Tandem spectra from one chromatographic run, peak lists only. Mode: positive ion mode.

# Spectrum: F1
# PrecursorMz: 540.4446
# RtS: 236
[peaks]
- m=85.062;h=1097
- m=89.023;h=8530
- m=107.014;h=750
- m=133.056;h=10000
- m=134.059;h=1414
- m=159.055;h=754
- m=177.088;h=3030
- m=197.207;h=1183
- m=198.211;h=691
- m=239.129;h=619
- m=283.160;h=632
- m=285.261;h=958
- m=327.181;h=1188
- m=523.415;h=1288
$$$$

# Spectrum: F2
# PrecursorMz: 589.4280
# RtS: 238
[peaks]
- m=119.054;h=662
- m=124.056;h=449
- m=179.048;h=469
- m=197.092;h=552
- m=270.260;h=573
- m=361.928;h=739
- m=482.196;h=469
- m=533.245;h=1345
- m=586.407;h=662
- m=586.493;h=511
- m=587.223;h=2222
- m=587.419;h=1083
- m=587.467;h=718
- m=589.425;h=10000
$$$$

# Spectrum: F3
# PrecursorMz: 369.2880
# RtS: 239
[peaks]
- m=73.007;h=151
- m=91.021;h=174
- m=167.028;h=179
- m=200.215;h=273
- m=266.983;h=166
- m=268.962;h=414
- m=283.015;h=173
- m=284.993;h=642
- m=285.997;h=148
- m=299.044;h=367
- m=300.051;h=162
- m=303.006;h=230
- m=352.346;h=145
- m=369.288;h=10000
$$$$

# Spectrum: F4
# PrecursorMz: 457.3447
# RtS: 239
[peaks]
- m=89.023;h=196
- m=95.050;h=202
- m=123.052;h=162
- m=137.105;h=215
- m=141.098;h=160
- m=142.095;h=219
- m=160.107;h=238
- m=195.117;h=543
- m=351.186;h=168
- m=362.181;h=210
- m=383.131;h=213
- m=455.330;h=1063
- m=455.368;h=236
- m=457.345;h=10000
$$$$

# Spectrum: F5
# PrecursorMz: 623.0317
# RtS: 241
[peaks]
- m=283.248;h=1167
- m=331.942;h=1220
- m=351.950;h=750
- m=393.963;h=2363
- m=413.969;h=1574
- m=415.968;h=1268
- m=455.983;h=2058
- m=457.978;h=727
- m=475.988;h=2266
- m=477.983;h=3968
- m=540.004;h=9005
- m=541.005;h=1178
- m=558.016;h=3644
- m=623.032;h=10000
$$$$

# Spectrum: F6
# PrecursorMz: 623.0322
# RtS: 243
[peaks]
- m=133.055;h=561
- m=331.943;h=1198
- m=351.947;h=699
- m=393.960;h=1748
- m=413.968;h=1385
- m=415.966;h=1078
- m=455.979;h=1771
- m=475.988;h=1672
- m=477.985;h=3113
- m=540.005;h=8096
- m=541.005;h=1158
- m=558.017;h=3008
- m=621.433;h=1990
- m=623.033;h=10000
$$$$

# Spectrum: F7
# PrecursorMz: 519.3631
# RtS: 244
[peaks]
- m=123.049;h=106
- m=167.080;h=159
- m=215.110;h=109
- m=242.128;h=104
- m=299.040;h=110
- m=347.131;h=167
- m=393.217;h=128
- m=403.194;h=157
- m=433.253;h=201
- m=463.294;h=400
- m=516.393;h=1666
- m=517.274;h=133
- m=517.380;h=814
- m=519.362;h=10000
$$$$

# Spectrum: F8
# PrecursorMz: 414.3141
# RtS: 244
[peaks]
- m=86.022;h=989
- m=98.025;h=1251
- m=109.067;h=610
- m=110.026;h=489
- m=116.038;h=2452
- m=123.085;h=550
- m=128.040;h=1787
- m=140.041;h=554
- m=158.055;h=10000
- m=159.058;h=498
- m=176.068;h=3506
- m=177.073;h=409
- m=354.289;h=617
- m=414.314;h=4348
$$$$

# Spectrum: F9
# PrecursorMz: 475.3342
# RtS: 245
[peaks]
- m=109.068;h=72
- m=111.010;h=216
- m=119.053;h=106
- m=198.099;h=104
- m=211.112;h=73
- m=309.267;h=82
- m=349.189;h=375
- m=350.188;h=132
- m=389.225;h=134
- m=419.271;h=534
- m=420.271;h=186
- m=472.364;h=1979
- m=473.369;h=731
- m=475.335;h=10000
$$$$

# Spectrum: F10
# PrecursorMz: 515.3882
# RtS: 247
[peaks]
- m=89.023;h=618
- m=121.070;h=872
- m=123.007;h=927
- m=124.056;h=673
- m=163.124;h=508
- m=165.064;h=804
- m=179.044;h=501
- m=181.062;h=501
- m=198.128;h=1257
- m=237.097;h=728
- m=245.110;h=508
- m=255.140;h=515
- m=513.376;h=10000
- m=515.387;h=9116
$$$$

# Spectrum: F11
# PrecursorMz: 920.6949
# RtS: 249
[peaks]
- m=85.064;h=2114
- m=87.007;h=1714
- m=89.022;h=8745
- m=117.060;h=2666
- m=133.056;h=10000
- m=141.135;h=2800
- m=177.088;h=7598
- m=221.124;h=1886
- m=239.127;h=1428
- m=309.180;h=1658
- m=461.319;h=3276
- m=463.327;h=3030
- m=487.365;h=1486
- m=920.688;h=3372
$$$$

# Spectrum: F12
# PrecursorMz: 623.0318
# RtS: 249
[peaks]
- m=287.931;h=689
- m=289.932;h=666
- m=331.946;h=858
- m=351.948;h=750
- m=393.963;h=2241
- m=413.969;h=1516
- m=415.965;h=944
- m=455.983;h=1771
- m=475.988;h=2118
- m=477.984;h=2900
- m=540.003;h=9094
- m=541.010;h=1474
- m=558.016;h=2779
- m=623.033;h=10000
$$$$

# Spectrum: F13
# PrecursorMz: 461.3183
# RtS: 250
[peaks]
- m=174.990;h=258
- m=181.097;h=241
- m=183.075;h=171
- m=192.992;h=122
- m=277.160;h=140
- m=297.261;h=385
- m=321.192;h=410
- m=335.173;h=782
- m=336.177;h=123
- m=421.245;h=122
- m=459.273;h=196
- m=459.339;h=274
- m=459.355;h=316
- m=461.318;h=10000
$$$$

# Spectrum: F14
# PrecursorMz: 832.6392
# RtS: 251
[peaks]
- m=89.022;h=7075
- m=117.058;h=4731
- m=133.056;h=10000
- m=177.089;h=9023
- m=193.062;h=4487
- m=207.110;h=3562
- m=313.300;h=4536
- m=461.322;h=8535
- m=485.297;h=4536
- m=749.548;h=4048
- m=830.572;h=4194
- m=832.650;h=9951
$$$$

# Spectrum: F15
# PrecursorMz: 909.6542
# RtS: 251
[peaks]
- m=907.639;h=10000
- m=909.652;h=5474
$$$$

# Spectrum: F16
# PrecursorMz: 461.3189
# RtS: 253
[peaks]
- m=95.048;h=215
- m=127.007;h=221
- m=163.026;h=207
- m=181.095;h=234
- m=200.216;h=196
- m=251.104;h=221
- m=321.192;h=1302
- m=335.174;h=377
- m=335.256;h=598
- m=336.176;h=210
- m=389.242;h=218
- m=458.357;h=242
- m=459.380;h=223
- m=461.317;h=10000
$$$$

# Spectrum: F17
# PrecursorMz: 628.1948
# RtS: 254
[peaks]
- m=167.029;h=1495
- m=223.043;h=5552
- m=224.044;h=1216
- m=225.025;h=2798
- m=284.994;h=3567
- m=299.048;h=5845
- m=300.049;h=1770
- m=355.059;h=10000
- m=356.060;h=4302
- m=357.058;h=2448
- m=359.015;h=2106
- m=360.022;h=962
- m=371.094;h=936
- m=373.073;h=967
$$$$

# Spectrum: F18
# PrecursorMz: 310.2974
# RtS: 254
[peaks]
- m=72.005;h=5605
- m=83.046;h=1031
- m=100.041;h=977
- m=111.047;h=769
- m=114.057;h=2123
- m=128.076;h=3162
- m=142.095;h=1769
- m=156.112;h=1615
- m=184.146;h=723
- m=212.182;h=869
- m=240.219;h=707
- m=269.279;h=608
- m=295.217;h=623
- m=310.297;h=10000
$$$$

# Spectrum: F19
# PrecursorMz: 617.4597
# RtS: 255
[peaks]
- m=117.040;h=1370
- m=221.093;h=1121
- m=331.943;h=1893
- m=351.944;h=2092
- m=393.959;h=2603
- m=415.962;h=1506
- m=475.988;h=3911
- m=477.985;h=5278
- m=540.002;h=8682
- m=558.018;h=2554
- m=615.380;h=1370
- m=615.437;h=3425
- m=615.478;h=8906
- m=617.462;h=10000
$$$$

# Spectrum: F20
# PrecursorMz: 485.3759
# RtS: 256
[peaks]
- m=99.009;h=270
- m=107.051;h=335
- m=121.071;h=293
- m=179.041;h=266
- m=179.122;h=266
- m=188.084;h=616
- m=193.065;h=293
- m=195.077;h=293
- m=237.093;h=347
- m=281.121;h=277
- m=445.412;h=308
- m=483.360;h=3875
- m=485.377;h=10000
$$$$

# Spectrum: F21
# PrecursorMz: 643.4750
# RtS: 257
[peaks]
- m=83.009;h=636
- m=109.070;h=704
- m=111.048;h=771
- m=123.009;h=606
- m=137.028;h=950
- m=179.056;h=614
- m=181.061;h=778
- m=237.093;h=726
- m=369.175;h=1145
- m=623.257;h=950
- m=640.430;h=704
- m=641.346;h=898
- m=641.453;h=1737
- m=643.474;h=10000
$$$$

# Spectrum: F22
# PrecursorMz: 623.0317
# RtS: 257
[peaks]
- m=331.944;h=1420
- m=351.952;h=1187
- m=393.960;h=1636
- m=395.960;h=727
- m=413.970;h=1146
- m=415.966;h=1389
- m=455.981;h=2287
- m=457.978;h=1193
- m=475.987;h=2093
- m=477.985;h=3586
- m=540.003;h=10000
- m=541.006;h=1218
- m=558.009;h=3878
- m=623.030;h=9955
$$$$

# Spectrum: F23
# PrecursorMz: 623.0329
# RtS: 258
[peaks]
- m=329.944;h=757
- m=331.942;h=1527
- m=351.949;h=861
- m=393.963;h=2537
- m=411.975;h=596
- m=413.972;h=841
- m=415.967;h=1086
- m=455.980;h=1652
- m=475.989;h=1429
- m=477.984;h=3573
- m=540.004;h=10000
- m=541.010;h=980
- m=558.014;h=3751
- m=623.032;h=9195
$$$$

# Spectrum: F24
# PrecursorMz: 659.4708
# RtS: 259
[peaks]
- m=119.011;h=661
- m=123.009;h=608
- m=255.062;h=481
- m=355.144;h=441
- m=357.137;h=594
- m=439.198;h=701
- m=471.124;h=955
- m=495.262;h=674
- m=656.426;h=587
- m=657.363;h=1222
- m=657.428;h=521
- m=657.489;h=581
- m=659.471;h=10000
$$$$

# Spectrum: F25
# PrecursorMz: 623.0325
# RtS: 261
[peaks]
- m=289.929;h=688
- m=329.947;h=716
- m=331.945;h=1128
- m=393.961;h=1522
- m=413.968;h=1439
- m=415.964;h=1726
- m=455.982;h=2036
- m=457.978;h=727
- m=475.989;h=2293
- m=477.988;h=2838
- m=540.004;h=10000
- m=541.008;h=1214
- m=558.015;h=2475
- m=623.032;h=8694
$$$$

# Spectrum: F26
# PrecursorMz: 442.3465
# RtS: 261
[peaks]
- m=86.022;h=674
- m=98.026;h=570
- m=110.026;h=747
- m=116.039;h=2932
- m=128.040;h=1533
- m=130.056;h=463
- m=140.041;h=402
- m=158.055;h=10000
- m=159.056;h=613
- m=176.068;h=3135
- m=177.068;h=472
- m=439.335;h=908
- m=440.341;h=1094
- m=442.347;h=4624
$$$$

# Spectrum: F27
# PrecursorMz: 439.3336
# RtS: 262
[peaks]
- m=86.024;h=2130
- m=98.025;h=1506
- m=116.039;h=2883
- m=123.086;h=710
- m=128.040;h=870
- m=140.046;h=969
- m=158.055;h=10000
- m=159.060;h=636
- m=176.066;h=2896
- m=200.214;h=833
- m=305.199;h=852
- m=357.134;h=944
- m=437.235;h=870
- m=439.335;h=3259
$$$$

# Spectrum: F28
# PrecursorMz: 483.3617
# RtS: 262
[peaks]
- m=113.028;h=519
- m=124.054;h=398
- m=161.101;h=410
- m=173.054;h=837
- m=181.054;h=433
- m=195.081;h=635
- m=215.117;h=456
- m=237.093;h=906
- m=271.171;h=410
- m=293.156;h=433
- m=481.255;h=1263
- m=481.355;h=392
- m=481.388;h=410
- m=483.363;h=10000
$$$$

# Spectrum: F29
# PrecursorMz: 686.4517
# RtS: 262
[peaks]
- m=89.022;h=977
- m=117.060;h=699
- m=123.049;h=794
- m=155.153;h=612
- m=163.046;h=627
- m=279.111;h=532
- m=283.155;h=620
- m=293.128;h=540
- m=297.114;h=1183
- m=414.264;h=914
- m=421.221;h=620
- m=683.448;h=898
- m=686.448;h=10000
$$$$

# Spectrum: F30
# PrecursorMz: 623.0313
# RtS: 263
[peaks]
- m=289.927;h=1322
- m=331.943;h=1195
- m=393.962;h=2472
- m=395.958;h=776
- m=413.968;h=1388
- m=455.982;h=1979
- m=475.988;h=2079
- m=477.984;h=4244
- m=540.006;h=10000
- m=541.008;h=1577
- m=558.013;h=4411
- m=620.413;h=1797
- m=621.421;h=1478
- m=623.032;h=9869
$$$$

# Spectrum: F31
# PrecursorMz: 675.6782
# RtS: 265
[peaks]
- m=111.084;h=459
- m=114.059;h=409
- m=123.086;h=304
- m=128.076;h=322
- m=135.087;h=595
- m=142.094;h=342
- m=149.105;h=355
- m=212.181;h=313
- m=303.291;h=1392
- m=321.303;h=2025
- m=322.309;h=662
- m=338.331;h=10000
- m=339.334;h=2378
- m=340.340;h=355
$$$$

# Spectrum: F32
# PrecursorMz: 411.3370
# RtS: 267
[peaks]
- m=109.068;h=250
- m=151.047;h=226
- m=175.129;h=116
- m=186.068;h=344
- m=189.065;h=104
- m=224.090;h=128
- m=296.187;h=192
- m=298.202;h=1885
- m=299.205;h=222
- m=338.234;h=406
- m=371.155;h=801
- m=372.161;h=383
- m=409.191;h=128
- m=411.337;h=10000
$$$$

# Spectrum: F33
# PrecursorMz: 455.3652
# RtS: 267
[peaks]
- m=109.068;h=503
- m=178.068;h=562
- m=209.055;h=515
- m=254.228;h=425
- m=255.116;h=437
- m=371.156;h=1508
- m=442.243;h=431
- m=453.212;h=395
- m=453.348;h=5269
- m=455.368;h=10000
$$$$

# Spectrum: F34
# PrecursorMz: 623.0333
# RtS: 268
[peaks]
- m=351.949;h=829
- m=393.960;h=1484
- m=413.969;h=1402
- m=415.965;h=901
- m=455.983;h=2040
- m=457.979;h=846
- m=475.988;h=1709
- m=477.987;h=4010
- m=478.988;h=696
- m=540.004;h=9071
- m=541.005;h=1651
- m=558.015;h=1938
- m=621.426;h=658
- m=623.033;h=10000
$$$$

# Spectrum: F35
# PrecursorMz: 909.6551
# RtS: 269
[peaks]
- m=133.055;h=201
- m=177.089;h=305
- m=271.095;h=101
- m=311.131;h=101
- m=909.656;h=10000
$$$$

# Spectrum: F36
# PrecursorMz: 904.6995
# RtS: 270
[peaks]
- m=87.009;h=3508
- m=89.022;h=10000
- m=97.064;h=2798
- m=117.060;h=4851
- m=133.059;h=6157
- m=177.085;h=8506
- m=197.202;h=3284
- m=223.128;h=3359
- m=237.092;h=3320
- m=253.074;h=2725
- m=341.325;h=5186
- m=821.614;h=6118
- m=888.684;h=3059
- m=904.699;h=7163
$$$$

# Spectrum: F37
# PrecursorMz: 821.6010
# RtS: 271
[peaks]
- m=133.056;h=107
- m=818.649;h=59
- m=821.601;h=10000
$$$$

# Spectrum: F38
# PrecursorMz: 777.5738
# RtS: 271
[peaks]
- m=777.573;h=10000
$$$$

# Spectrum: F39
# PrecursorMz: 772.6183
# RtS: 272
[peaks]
- m=85.064;h=1246
- m=89.023;h=5537
- m=123.010;h=809
- m=133.056;h=10000
- m=134.060;h=1031
- m=175.069;h=876
- m=177.088;h=5410
- m=197.094;h=916
- m=221.115;h=1132
- m=341.333;h=930
- m=503.300;h=1637
- m=755.601;h=909
- m=756.602;h=1017
- m=772.624;h=2878
$$$$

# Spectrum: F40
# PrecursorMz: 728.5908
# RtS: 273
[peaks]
- m=71.046;h=1010
- m=89.023;h=3103
- m=99.081;h=1038
- m=133.056;h=10000
- m=177.086;h=3650
- m=310.294;h=1000
- m=341.333;h=981
- m=536.504;h=1387
- m=537.506;h=972
- m=550.473;h=944
- m=685.442;h=6255
- m=686.446;h=3472
- m=726.531;h=944
- m=728.590;h=1189
$$$$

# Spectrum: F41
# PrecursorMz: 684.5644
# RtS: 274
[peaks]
- m=71.046;h=1364
- m=85.063;h=1586
- m=89.023;h=6094
- m=127.119;h=983
- m=133.055;h=10000
- m=134.057;h=1567
- m=155.152;h=1098
- m=177.086;h=4004
- m=221.122;h=1063
- m=341.332;h=1674
- m=357.134;h=3525
- m=359.015;h=1586
- m=411.168;h=1178
- m=667.540;h=1284
$$$$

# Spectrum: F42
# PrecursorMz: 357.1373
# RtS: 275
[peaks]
- m=87.008;h=1182
- m=139.046;h=1196
- m=256.251;h=1744
- m=300.221;h=928
- m=354.362;h=1702
- m=355.276;h=1168
- m=355.365;h=2081
- m=357.135;h=10000
$$$$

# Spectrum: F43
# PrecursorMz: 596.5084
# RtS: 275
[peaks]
- m=89.024;h=5703
- m=133.056;h=10000
- m=139.082;h=916
- m=171.116;h=2590
- m=177.088;h=2727
- m=195.079;h=848
- m=227.185;h=814
- m=310.299;h=1912
- m=409.186;h=883
- m=423.198;h=2115
- m=424.207;h=883
- m=479.265;h=1821
- m=557.317;h=1414
- m=579.485;h=1030
$$$$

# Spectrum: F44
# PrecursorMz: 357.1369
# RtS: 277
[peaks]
- m=103.040;h=944
- m=107.054;h=726
- m=284.281;h=2764
- m=285.286;h=2095
- m=354.366;h=2783
- m=355.267;h=641
- m=355.365;h=3435
- m=357.137;h=10000
$$$$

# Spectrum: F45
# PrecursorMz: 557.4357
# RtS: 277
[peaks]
- m=109.066;h=290
- m=124.080;h=1120
- m=159.094;h=217
- m=181.059;h=246
- m=239.220;h=268
- m=274.150;h=319
- m=283.250;h=1305
- m=284.250;h=622
- m=357.134;h=303
- m=363.295;h=214
- m=434.115;h=227
- m=555.423;h=5171
- m=557.438;h=10000
$$$$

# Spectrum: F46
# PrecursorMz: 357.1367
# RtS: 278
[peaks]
- m=115.044;h=1072
- m=149.100;h=742
- m=153.063;h=851
- m=163.047;h=701
- m=163.090;h=902
- m=223.075;h=731
- m=284.280;h=2876
- m=284.992;h=742
- m=285.283;h=1753
- m=354.366;h=5239
- m=355.139;h=1162
- m=355.270;h=982
- m=355.365;h=4749
- m=357.137;h=10000
$$$$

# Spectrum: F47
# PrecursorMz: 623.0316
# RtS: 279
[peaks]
- m=269.923;h=816
- m=289.928;h=1114
- m=331.943;h=935
- m=353.943;h=811
- m=393.962;h=2011
- m=415.962;h=1770
- m=455.982;h=1916
- m=457.974;h=857
- m=475.986;h=2539
- m=477.982;h=3286
- m=540.001;h=9396
- m=541.005;h=1235
- m=558.013;h=3260
- m=623.032;h=10000
$$$$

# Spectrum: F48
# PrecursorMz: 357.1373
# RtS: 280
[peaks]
- m=87.009;h=856
- m=103.040;h=796
- m=123.051;h=816
- m=142.908;h=1661
- m=161.069;h=856
- m=163.108;h=706
- m=284.283;h=1194
- m=354.365;h=2080
- m=355.141;h=2905
- m=355.270;h=846
- m=357.137;h=10000
$$$$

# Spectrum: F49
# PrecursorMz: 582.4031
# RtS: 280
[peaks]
- m=109.070;h=388
- m=115.076;h=208
- m=122.066;h=216
- m=133.062;h=219
- m=173.129;h=892
- m=181.057;h=210
- m=207.079;h=194
- m=267.105;h=194
- m=269.126;h=194
- m=315.169;h=235
- m=487.330;h=210
- m=579.329;h=285
- m=579.929;h=208
- m=582.403;h=10000
$$$$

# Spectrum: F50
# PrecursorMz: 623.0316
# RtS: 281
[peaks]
- m=289.930;h=948
- m=331.940;h=1231
- m=351.948;h=764
- m=393.963;h=1601
- m=413.970;h=1263
- m=415.963;h=1401
- m=455.985;h=1527
- m=457.982;h=853
- m=475.986;h=2454
- m=477.984;h=4391
- m=540.004;h=8056
- m=541.005;h=1447
- m=558.013;h=3857
- m=623.034;h=10000
$$$$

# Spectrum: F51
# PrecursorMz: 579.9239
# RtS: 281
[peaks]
- m=115.078;h=3525
- m=123.012;h=4783
- m=123.083;h=3479
- m=173.128;h=10000
- m=191.085;h=3816
- m=251.110;h=3188
- m=295.136;h=5122
- m=335.168;h=3286
- m=357.136;h=5654
- m=430.281;h=5024
- m=577.385;h=6138
- m=577.457;h=3479
$$$$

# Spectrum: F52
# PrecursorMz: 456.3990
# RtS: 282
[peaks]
- m=95.049;h=337
- m=118.054;h=222
- m=123.085;h=391
- m=142.094;h=10000
- m=143.098;h=550
- m=174.124;h=2362
- m=283.248;h=7729
- m=284.252;h=1523
- m=356.307;h=424
- m=443.251;h=228
- m=453.350;h=587
- m=454.352;h=234
- m=456.400;h=491
$$$$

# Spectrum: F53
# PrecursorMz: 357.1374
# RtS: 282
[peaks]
- m=103.043;h=2217
- m=131.055;h=786
- m=142.910;h=3477
- m=159.090;h=820
- m=355.140;h=3765
- m=355.272;h=1455
- m=357.137;h=10000
$$$$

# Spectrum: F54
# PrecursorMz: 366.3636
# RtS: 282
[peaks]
- m=237.092;h=206
- m=284.280;h=10000
- m=285.285;h=1953
- m=366.363;h=1591
$$$$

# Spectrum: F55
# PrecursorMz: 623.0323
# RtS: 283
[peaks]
- m=289.926;h=687
- m=351.949;h=731
- m=393.963;h=1453
- m=413.968;h=849
- m=415.962;h=1323
- m=455.979;h=1382
- m=475.988;h=2290
- m=477.985;h=3420
- m=540.002;h=8716
- m=541.005;h=1029
- m=558.015;h=3374
- m=559.019;h=831
- m=621.423;h=1069
- m=623.032;h=10000
$$$$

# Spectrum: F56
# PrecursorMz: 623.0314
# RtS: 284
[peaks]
- m=269.921;h=689
- m=331.942;h=1176
- m=333.940;h=739
- m=351.947;h=819
- m=393.960;h=2330
- m=413.973;h=1328
- m=415.967;h=1453
- m=455.981;h=2150
- m=475.990;h=2516
- m=477.985;h=2725
- m=540.004;h=10000
- m=541.010;h=814
- m=558.014;h=3164
- m=623.033;h=9718
$$$$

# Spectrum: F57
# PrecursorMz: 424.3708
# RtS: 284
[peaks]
- m=95.049;h=1038
- m=97.067;h=576
- m=109.069;h=442
- m=117.041;h=455
- m=121.030;h=529
- m=137.028;h=670
- m=140.078;h=5972
- m=141.083;h=663
- m=158.092;h=10000
- m=159.096;h=984
- m=182.096;h=549
- m=197.055;h=562
- m=237.095;h=663
$$$$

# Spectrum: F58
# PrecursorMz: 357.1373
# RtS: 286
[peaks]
- m=103.041;h=1371
- m=142.910;h=8745
- m=221.098;h=1043
- m=275.181;h=1057
- m=355.142;h=10000
- m=355.269;h=1071
- m=357.138;h=8843
$$$$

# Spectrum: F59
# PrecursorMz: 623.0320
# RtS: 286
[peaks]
- m=331.942;h=911
- m=351.950;h=775
- m=352.936;h=761
- m=393.961;h=2099
- m=413.972;h=1053
- m=415.967;h=756
- m=455.980;h=1755
- m=475.984;h=2810
- m=477.984;h=4512
- m=540.004;h=9363
- m=541.006;h=1319
- m=558.016;h=3727
- m=559.019;h=547
- m=623.034;h=10000
$$$$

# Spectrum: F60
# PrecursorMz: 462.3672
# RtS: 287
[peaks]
- m=123.048;h=154
- m=162.062;h=141
- m=237.128;h=123
- m=332.224;h=1727
- m=333.229;h=327
- m=348.255;h=476
- m=350.235;h=566
- m=351.237;h=292
- m=390.275;h=251
- m=391.277;h=1010
- m=392.284;h=211
- m=420.355;h=278
- m=444.359;h=159
- m=462.367;h=10000
$$$$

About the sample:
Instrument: impact HD
Preparation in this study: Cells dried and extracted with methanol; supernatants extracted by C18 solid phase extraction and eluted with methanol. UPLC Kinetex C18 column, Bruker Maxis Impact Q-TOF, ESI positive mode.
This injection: run type: medium control; material: culture supernatant (exometabolome); extract: methanol; C18 solid phase extraction
Dataset: Pseudo-nitzschia multistriata
Accession: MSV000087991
